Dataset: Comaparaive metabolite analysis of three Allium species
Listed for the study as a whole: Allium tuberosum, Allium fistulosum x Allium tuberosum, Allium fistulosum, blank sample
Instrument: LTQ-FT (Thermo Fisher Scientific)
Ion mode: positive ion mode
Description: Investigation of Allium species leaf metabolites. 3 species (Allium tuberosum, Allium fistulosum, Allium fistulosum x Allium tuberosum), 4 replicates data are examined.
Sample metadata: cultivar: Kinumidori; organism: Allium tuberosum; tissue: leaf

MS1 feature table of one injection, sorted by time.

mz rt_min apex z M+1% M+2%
376.032 39.45 3.0e4 - - -
811.374 39.45 2.0e4 - - -
810.433 39.48 6.2e4 - - -
558.920 39.51 2.5e4 - - -
330.337 39.51 2.4e4 - - -
142.097 39.51 2.0e4 - - -
552.428 39.51 1.5e4 - - -
317.090 39.54 8.1e4 - - -
359.749 39.54 2.4e4 - - -
593.158 39.54 1.5e4 - - -
538.149 39.60 2.5e4 - - -
539.621 39.60 2.1e4 - - -
241.074 39.60 1.6e4 - - -
541.282 39.63 4.1e4 - - -
642.210 39.63 1.8e4 - - -
224.012 39.66 5.8e4 - - -
1101.667 39.66 1.9e4 - - -
266.233 39.69 2.8e4 - - -
269.811 39.69 1.6e4 - - -
811.882 39.69 1.2e4 - - -
343.266 39.69 1.2e4 - - -
378.039 39.75 4.3e4 - - -
478.293 39.75 2.3e4 - - -
215.848 39.75 1.6e4 - - -
685.187 39.75 1.4e4 - - -
609.240 39.78 2.4e4 - - -
599.410 39.78 2.2e4 - - -
378.028 39.78 2.1e4 - - -
667.177 39.78 1.7e4 - - -
578.813 39.78 1.4e4 - - -
810.378 39.84 3.9e4 - - -
758.586 39.84 1.3e4 - - -
315.096 39.87 7.1e4 - - -
249.206 39.90 3.9e4 - - -
683.089 39.90 1.8e4 - - -
760.575 39.90 1.7e4 - - -
280.248 39.90 1.4e4 - - -
463.120 39.90 1.3e4 - - -
810.936 39.93 4.2e4 - - -
376.032 39.93 3.2e4 - - -
253.086 39.93 2.0e4 - - -
415.018 39.93 1.6e4 - - -
264.090 39.96 2.0e4 - - -
464.139 39.96 1.5e4 - - -
463.137 39.96 1.5e4 - - -
198.185 39.96 1.4e4 - - -
520.340 39.99 5.3e4 - - -
610.294 39.99 4.7e4 - - -
359.743 39.99 1.5e4 - - -
1120.730 40.02 1.5e4 - - -
380.027 40.02 1.2e4 - - -
224.012 40.05 6.3e4 - - -
541.282 40.08 3.6e4 - - -
389.116 40.11 3.2e4 - - -
378.028 40.11 2.0e4 - - -
142.097 40.11 1.6e4 - - -
539.146 40.11 1.5e4 - - -
962.295 40.14 3.9e4 - - -
389.101 40.14 1.3e4 - - -
568.192 40.14 1.3e4 - - -
235.183 40.17 5.9e4 - - -
376.042 40.17 5.4e4 - - -
1470.763 40.17 4.6e4 - - -
1116.300 40.17 3.4e4 - - -
1469.424 40.17 3.1e4 3 226 -
297.082 40.17 2.9e4 - - -
1487.731 40.17 2.3e4 1 85 -
1495.677 40.17 1.5e4 - - -
1102.671 40.17 1.2e4 - - -
1102.821 40.20 8.3e4 2 70 -
1471.096 40.20 2.7e4 - - -
1488.065 40.20 2.7e4 - - -
1470.362 40.20 1.7e4 - - -
1102.570 40.23 6.9e4 2 96 -
1116.049 40.23 3.6e4 2 80 -
1470.028 40.23 1.9e4 - - -
380.022 40.23 1.4e4 - - -
315.098 40.26 6.8e4 - - -
309.998 40.26 2.8e4 - - -
1115.799 40.26 2.2e4 - - -
1129.781 40.26 2.1e4 - - -
142.098 40.26 2.1e4 - - -
716.524 40.26 1.4e4 - - -
541.281 40.29 3.1e4 - - -
1102.320 40.29 2.4e4 - - -
378.029 40.29 2.1e4 - - -
540.605 40.29 2.1e4 - - -
1147.090 40.29 1.8e4 - - -
1103.041 40.29 1.4e4 - - -
409.031 40.32 3.0e4 - - -
812.420 40.32 2.9e4 - - -
1469.695 40.32 1.4e4 - - -
269.810 40.35 1.7e4 - - -
1120.732 40.35 1.5e4 - - -
1101.665 40.35 1.4e4 - - -
1343.417 40.38 2.0e4 - - -
615.405 40.38 1.8e4 - - -
1344.083 40.38 1.4e4 - - -
380.025 40.38 1.4e4 - - -
757.109 40.41 1.6e4 - - -
378.039 40.44 4.7e4 - - -
266.233 40.44 2.6e4 - - -
810.468 40.44 1.4e4 - - -
224.012 40.50 6.0e4 - - -
391.284 40.50 1.7e4 - - -
541.281 40.53 2.7e4 3 68 -
380.036 40.53 2.3e4 - - -
537.141 40.53 1.6e4 - - -
382.029 40.56 2.9e4 - - -
512.273 40.56 2.1e4 - - -
610.305 40.56 1.9e4 - - -
818.915 40.56 1.4e4 - - -
782.571 40.65 1.6e4 - - -
236.184 40.70 7.1e4 - - -
359.748 40.70 2.1e4 - - -
541.282 40.73 4.1e4 - - -
376.032 40.73 3.1e4 - - -
757.558 40.73 1.2e4 - - -
432.238 40.79 6.2e4 - - -
296.609 40.79 5.1e4 - - -
790.243 40.79 4.3e4 - - -
391.112 40.79 4.3e4 - - -
792.240 40.79 4.1e4 1 52 -
446.254 40.79 3.9e4 - - -
649.385 40.79 3.8e4 - - -
297.082 40.79 3.7e4 - - -
1023.460 40.79 3.0e4 1 60 -
556.163 40.79 2.7e4 - - -
1018.019 40.79 1.8e4 - - -
480.157 40.82 3.9e4 1 32 -
378.029 40.82 2.4e4 - - -
568.192 40.82 1.7e4 - - -
540.939 40.82 1.5e4 - - -
316.088 40.82 1.3e4 - - -
612.290 40.82 1.2e4 - - -
235.183 40.88 5.4e4 - - -
1133.744 40.88 2.5e4 - - -
515.329 40.88 2.3e4 - - -
539.620 40.88 2.3e4 - - -
269.813 40.88 1.6e4 - - -
540.957 40.88 1.3e4 - - -
353.269 40.90 2.9e4 - - -
1068.075 40.90 2.5e4 - - -
542.281 40.90 2.2e4 - - -
1123.598 40.90 2.1e4 1 93 -
532.349 40.93 6.0e4 - - -
615.247 40.93 5.4e4 - - -
498.315 40.93 3.5e4 - - -
285.124 40.93 3.4e4 - - -
376.032 40.93 2.9e4 - - -
389.103 40.93 1.6e4 - - -
1470.766 40.96 2.0e4 - - -
1125.687 40.96 1.6e4 - - -
235.182 40.99 5.0e4 - - -
249.206 40.99 3.6e4 - - -
359.743 40.99 1.5e4 - - -
380.023 40.99 1.2e4 - - -
308.001 41.02 3.4e4 - - -
463.120 41.02 1.9e4 - - -
539.613 41.02 1.9e4 - - -
558.586 41.05 2.8e4 - - -
415.018 41.05 1.7e4 - - -
297.082 41.11 3.6e4 - - -
359.750 41.11 2.0e4 - - -
540.939 41.11 1.8e4 - - -
142.097 41.14 1.4e4 - - -
224.012 41.17 5.5e4 - - -
253.086 41.17 1.6e4 - - -
264.090 41.20 2.2e4 - - -
537.158 41.20 1.3e4 - - -
236.184 41.23 7.2e4 - - -
810.883 41.23 3.5e4 - - -
269.808 41.23 1.6e4 - - -
309.998 41.26 2.8e4 - - -
343.266 41.28 1.4e4 - - -
537.141 41.28 1.3e4 - - -
414.010 41.28 1.3e4 - - -
379.043 41.28 1.2e4 - - -
469.354 41.31 5.4e4 - - -
489.037 41.31 2.7e4 - - -
1102.668 41.31 1.5e4 - - -
1134.745 41.31 1.4e4 - - -
223.064 41.31 1.3e4 - - -
563.056 41.31 1.3e4 - - -
380.037 41.34 2.2e4 - - -
227.983 41.34 1.4e4 - - -
483.050 41.37 1.5e4 - - -
811.367 41.37 1.3e4 - - -
382.029 41.40 3.0e4 - - -
297.082 41.43 3.6e4 - - -
558.921 41.43 2.7e4 - - -
318.090 41.43 2.1e4 - - -
810.903 41.45 7.7e4 - - -
810.382 41.45 3.9e4 1 44 -
392.108 41.45 1.5e4 - - -
316.088 41.45 1.4e4 - - -
465.127 41.48 5.0e4 - - -
378.039 41.48 4.0e4 - - -
378.028 41.48 2.5e4 - - -
540.605 41.48 2.4e4 - - -
539.147 41.48 2.1e4 - - -
249.206 41.51 3.5e4 - - -
683.090 41.51 1.8e4 - - -
482.154 41.51 1.3e4 - - -
454.293 41.53 4.8e4 - - -
515.322 41.53 4.8e4 - - -
317.096 41.53 1.9e4 - - -
142.098 41.53 1.8e4 - - -
235.178 41.56 3.0e4 - - -
818.414 41.56 2.3e4 2 75 -
1118.688 41.56 1.6e4 - - -
703.213 41.56 1.4e4 - - -
1056.844 41.56 1.4e4 - - -
758.588 41.58 1.2e4 - - -
236.184 41.61 7.7e4 - - -
464.130 41.61 6.9e4 - - -
480.158 41.61 4.4e4 1 31 -
376.031 41.61 2.8e4 - - -
198.185 41.61 1.2e4 - - -
318.090 41.64 1.6e4 - - -
379.044 41.64 1.4e4 - - -
778.540 41.67 3.9e4 - - -
389.104 41.67 2.3e4 - - -
269.812 41.67 2.0e4 - - -
810.434 41.70 5.4e4 - - -
810.877 41.70 3.2e4 - - -
378.028 41.70 2.3e4 - - -
520.138 41.70 1.2e4 - - -
541.282 41.72 3.6e4 - - -
538.152 41.72 2.8e4 - - -
578.312 41.72 2.2e4 - - -
466.127 41.72 1.5e4 - - -
316.088 41.72 1.3e4 - - -
1125.686 41.75 1.7e4 - - -
496.340 41.78 5.4e4 - - -
682.091 41.78 4.6e4 - - -
497.343 41.78 3.2e4 - - -
1120.730 41.81 1.5e4 - - -
415.017 41.81 1.3e4 - - -
224.012 41.84 5.6e4 - - -
465.128 41.87 6.0e4 - - -
236.185 41.87 5.6e4 - - -
811.374 41.87 1.5e4 - - -
757.110 41.87 1.4e4 - - -
297.082 41.90 4.8e4 - - -
555.175 41.90 2.4e4 - - -
779.542 41.90 1.8e4 - - -
198.185 41.90 1.8e4 - - -
962.547 41.90 1.6e4 - - -
1057.095 41.96 2.2e4 - - -
1101.666 41.96 1.8e4 - - -
539.146 41.96 1.8e4 - - -
625.276 41.96 1.4e4 - - -
578.814 41.99 1.2e4 - - -
469.354 42.02 6.3e4 - - -
371.102 42.02 1.5e4 - - -
391.285 42.02 1.4e4 - - -
810.937 42.05 4.3e4 - - -
249.206 42.05 3.8e4 - - -
338.109 42.05 2.2e4 - - -
293.211 42.05 1.7e4 - - -
540.938 42.05 1.6e4 - - -
1120.733 42.05 1.6e4 - - -
406.748 42.05 1.4e4 - - -
1101.734 42.05 1.3e4 - - -
609.240 42.07 2.0e4 - - -
488.446 42.07 1.3e4 - - -
810.882 42.10 3.0e4 - - -
378.028 42.10 2.5e4 - - -
818.414 42.10 2.2e4 - - -
463.119 42.10 1.9e4 - - -
391.110 42.13 6.1e4 - - -
378.040 42.13 4.4e4 - - -
537.158 42.13 1.4e4 - - -
224.012 42.16 5.4e4 - - -
539.146 42.16 1.6e4 - - -
380.025 42.16 1.5e4 - - -
758.586 42.19 1.9e4 - - -
359.750 42.19 1.8e4 - - -
741.197 42.19 1.5e4 - - -
540.605 42.22 2.7e4 - - -
810.382 42.25 4.0e4 1 44 -
756.110 42.25 2.9e4 - - -
612.290 42.25 1.5e4 - - -
625.276 42.25 1.5e4 - - -
563.056 42.25 1.4e4 - - -
376.032 42.28 3.3e4 - - -
611.271 42.28 1.3e4 - - -
297.082 42.31 3.4e4 - - -
609.312 42.31 2.2e4 - - -
539.618 42.34 1.8e4 - - -
739.511 42.34 1.6e4 - - -
811.374 42.34 1.4e4 - - -
599.401 42.36 3.2e4 - - -
269.814 42.36 1.5e4 - - -
465.128 42.39 5.5e4 - - -
480.158 42.39 4.6e4 - - -
378.040 42.39 4.5e4 - - -
392.108 42.39 1.3e4 - - -
358.368 42.42 3.4e4 - - -
540.940 42.45 3.1e4 - - -
776.233 42.45 1.5e4 - - -
810.470 42.45 1.3e4 - - -
1132.741 42.48 4.4e4 - - -
962.295 42.48 1.5e4 - - -
1141.662 42.51 1.5e4 - - -
463.115 42.51 1.3e4 - - -
379.043 42.51 1.3e4 - - -
380.026 42.51 1.2e4 - - -
142.098 42.54 1.4e4 - - -
607.265 42.54 1.4e4 - - -
757.557 42.57 1.4e4 - - -
1495.692 42.57 1.4e4 - - -
1057.094 42.60 2.2e4 - - -
345.282 42.60 1.6e4 - - -
269.809 42.60 1.4e4 - - -
465.128 42.63 6.1e4 - - -
1133.745 42.63 3.3e4 1 46 -
320.331 42.63 3.2e4 - - -
812.423 42.63 1.7e4 - - -
378.040 42.66 4.9e4 - - -
810.434 42.66 4.7e4 - - -
389.104 42.66 2.4e4 - - -
540.621 42.66 1.4e4 - - -
198.185 42.66 1.3e4 - - -
1139.615 42.66 1.3e4 - - -
469.354 42.68 6.5e4 - - -
541.282 42.68 4.3e4 - - -
378.028 42.68 2.8e4 - - -
784.587 42.68 2.0e4 1 79 -
483.050 42.68 1.9e4 - - -
391.285 42.71 1.5e4 - - -
1056.344 42.74 2.8e4 2 116 -
1408.121 42.77 1.4e4 - - -
378.029 42.80 2.2e4 - - -
730.539 42.80 1.6e4 - - -
780.556 42.80 1.4e4 - - -
540.605 42.82 2.7e4 - - -
311.995 42.82 1.6e4 - - -
371.101 42.82 1.5e4 - - -
391.109 42.85 6.4e4 - - -
326.378 42.87 1.5e4 - - -
551.425 42.87 1.4e4 - - -
520.138 42.87 1.3e4 - - -
741.197 42.87 1.2e4 - - -
685.188 42.90 1.9e4 - - -
583.444 42.90 1.8e4 - - -
377.046 42.90 1.3e4 - - -
743.451 42.92 1.4e4 - - -
744.555 42.92 1.3e4 - - -
599.411 42.94 5.2e4 1 39 -
320.331 42.94 4.5e4 - - -
584.437 42.94 3.9e4 - - -
612.168 42.94 2.7e4 - - -
464.131 42.97 8.1e4 - - -
235.178 42.97 3.9e4 - - -
585.432 42.97 1.9e4 - - -
315.093 42.99 6.7e4 - - -
512.273 42.99 3.0e4 - - -
463.120 42.99 2.1e4 - - -
1057.096 42.99 1.9e4 - - -
378.040 43.02 4.6e4 - - -
1101.665 43.02 1.6e4 - - -
343.267 43.02 1.4e4 - - -
818.916 43.04 1.8e4 - - -
391.285 43.04 1.5e4 - - -
481.158 43.09 2.1e4 - - -
609.240 43.12 2.2e4 - - -
540.605 43.14 3.3e4 - - -
1408.458 43.14 1.8e4 - - -
758.586 43.14 1.7e4 - - -
1495.687 43.14 1.6e4 - - -
521.136 43.14 1.5e4 - - -
554.187 43.14 1.3e4 - - -
785.590 43.14 1.3e4 - - -
540.957 43.14 1.2e4 - - -
380.022 43.17 1.4e4 - - -
730.539 43.17 1.3e4 - - -
619.437 43.22 2.8e4 - - -
389.105 43.22 2.3e4 - - -
406.138 43.22 1.3e4 - - -
482.154 43.28 1.3e4 - - -
483.050 43.31 2.2e4 - - -
539.620 43.31 2.0e4 - - -
810.903 43.36 7.9e4 - - -
1056.593 43.36 4.5e4 - - -
541.616 43.36 1.7e4 - - -
583.433 43.36 1.2e4 - - -
470.358 43.39 2.3e4 - - -
279.305 43.42 2.5e4 - - -
391.109 43.44 7.2e4 - - -
1137.638 43.44 2.2e4 - - -
810.843 43.44 1.8e4 - - -
224.012 43.47 3.1e4 - - -
758.544 43.47 1.6e4 - - -
537.142 43.50 2.6e4 - - -
810.381 43.53 3.8e4 - - -
553.262 43.53 1.3e4 - - -
320.331 43.56 6.2e4 - - -
376.032 43.56 4.1e4 - - -
